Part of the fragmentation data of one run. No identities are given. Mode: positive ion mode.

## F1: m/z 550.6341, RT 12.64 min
mz: 550.632
Abundance: 100

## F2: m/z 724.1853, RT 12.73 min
mz: 133.090,159.142,175.138,177.113,193.136,359.219,438.292,467.318,496.335,563.380,591.499,592.499,605.553,621.421,686.442,721.167,721.505
Abundance: 63,98,41,60,42,43,49,48,44,41,100,76,51,70,41,58,85

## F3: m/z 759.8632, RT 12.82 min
mz: 89.062,103.078,147.102,177.107,186.127,191.128,213.113,364.236,373.235,389.250,410.267,417.242,431.282,475.293,496.334,505.337,518.344,547.364,697.454,739.456,749.472,756.199,756.507,756.615,756.736,758.160,758.343,759.854
Abundance: 8,12,7,6,6,9,5,6,6,5,6,6,8,5,6,5,6,6,5,6,5,5,8,10,6,5,6,100

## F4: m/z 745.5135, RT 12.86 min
mz: 103.077,133.086,147.101,157.099,191.131,213.113,215.149,313.202,316.192,371.246,438.292,438.786,447.299,460.288,461.283,467.308,487.329,496.325,525.350,554.376,583.895,621.419,663.938,725.471,737.498,738.494,743.478,745.511
Abundance: 7,7,7,6,8,6,10,5,7,6,10,10,12,5,6,12,7,6,6,10,6,10,6,6,5,8,8,100

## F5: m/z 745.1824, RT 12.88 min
mz: 89.059,133.084,165.099,215.146,371.245,380.248,409.269,409.765,438.286,438.788,439.292,445.281,447.297,449.275,467.312,495.331,496.329,554.366,554.870,583.395,583.898,650.416,679.488,725.815,741.841,742.466,743.000,745.179
Abundance: 3,4,3,4,3,4,4,4,4,4,3,3,3,3,5,4,5,3,4,4,4,3,3,3,3,3,3,100

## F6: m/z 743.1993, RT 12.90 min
mz: 89.062,117.094,133.088,159.138,199.094,203.160,302.220,380.243,389.258,409.263,438.285,447.283,461.275,467.317,496.322,496.834,525.357,583.387,737.498,739.724,740.006,740.061,740.182,740.355,740.506,740.841,741.180,741.502
Abundance: 29,20,32,29,25,22,16,20,16,29,32,44,17,19,30,19,18,17,18,18,37,20,42,22,100,29,20,23

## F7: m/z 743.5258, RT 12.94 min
mz: 89.065,117.090,175.134,177.112,184.071,186.124,191.124,351.232,380.244,389.239,438.274,447.297,467.312,467.811,496.327,496.833,505.325,554.374,554.864,563.365,599.517,724.467,740.164,740.514,740.619,740.843,741.497,741.885
Abundance: 43,51,45,39,34,53,42,42,39,38,63,74,60,34,54,81,36,74,36,42,50,34,61,100,37,72,41,36

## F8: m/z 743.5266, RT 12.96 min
mz: 89.060,133.086,145.126,159.137,177.112,186.125,213.111,215.143,273.192,389.249,447.284,467.310,496.333,496.830,505.339,525.346,554.368,600.506,679.451,737.494,740.183,740.246,740.494,740.850,741.045,741.481,741.580,741.820
Abundance: 41,52,57,35,63,40,41,39,49,46,46,45,46,58,57,44,48,37,49,49,56,69,100,51,36,68,36,42

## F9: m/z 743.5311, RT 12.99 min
mz: 89.062,133.085,145.121,177.107,191.126,193.134,213.109,215.146,233.179,387.234,389.255,409.269,409.769,438.294,438.789,447.299,467.309,496.342,525.355,599.508,600.503,621.409,679.460,740.161,740.211,740.509,740.849,741.485
Abundance: 84,62,44,40,40,42,77,50,39,80,56,46,38,100,49,42,61,46,44,95,44,47,40,85,45,100,71,48

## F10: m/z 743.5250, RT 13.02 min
mz: 89.061,133.089,177.112,244.166,329.197,359.206,409.271,438.286,447.293,467.300,479.299,496.329,505.331,537.346,562.350,563.383,599.507,600.508,621.412,679.462,737.499,740.344,740.448,740.498,741.037,741.143,741.511,741.855
Abundance: 47,90,35,87,40,59,63,36,43,45,35,60,53,36,36,58,62,78,44,58,42,51,54,100,70,37,49,49

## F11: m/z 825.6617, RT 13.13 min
mz: 89.060,103.075,133.086,145.123,147.102,158.094,159.139,165.101,177.113,186.125,191.128,199.095,205.144,213.111,215.146,519.316,533.331,811.506,813.514,822.396,822.522,822.641,822.770,823.525,823.816,823.955,824.025,824.143
Abundance: 57,29,100,20,64,30,21,19,67,18,53,31,28,35,18,24,21,20,26,29,32,22,29,27,20,28,18,27

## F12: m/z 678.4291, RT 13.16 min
mz: 89.061,101.061,103.076,133.087,145.124,147.101,151.085,158.093,159.139,161.118,165.102,177.113,184.073,186.125,187.116,191.129,199.095,213.110,235.158,257.137,301.162,373.227,403.232,417.249,461.275,519.323,593.366,651.397
Abundance: 41,15,20,79,13,43,12,20,18,13,18,56,100,13,16,45,29,24,11,16,22,13,13,19,14,15,12,14

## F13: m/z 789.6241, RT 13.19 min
mz: 89.061,103.075,129.092,133.087,145.123,147.101,158.093,159.139,177.112,180.106,184.074,185.077,191.128,205.144,213.110,605.550,789.618
Abundance: 14,6,4,24,3,13,5,3,13,3,100,5,10,5,4,4,7

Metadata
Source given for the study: food metagenome
Mass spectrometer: maXis
This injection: extract: ethanol; material: food and beverage; method: C18 RP-UHPLC, Bruker maXis Impact Q-TOF, positive mode LC-MS/MS
Data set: Global Foodomics dataset 3500
